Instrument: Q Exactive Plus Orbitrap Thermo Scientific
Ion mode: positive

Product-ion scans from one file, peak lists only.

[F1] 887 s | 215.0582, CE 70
{72.044 100; 142.005 12}

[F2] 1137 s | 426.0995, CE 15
{289.080 100; 242.079 63; 426.100 46}

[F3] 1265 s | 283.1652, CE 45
{201.127 100; 98.984 100; 159.080 57; 173.096 10; 55.054 8; 69.070 8; 93.070 7; 121.102 6; 79.054 5; 145.065 5; 67.054 5; 160.088 4; 119.086 4; 145.101 3; 135.117 3; 69.034 3; 163.112 3; 131.086 3; 147.117 3; 123.117 3; 109.065 3}
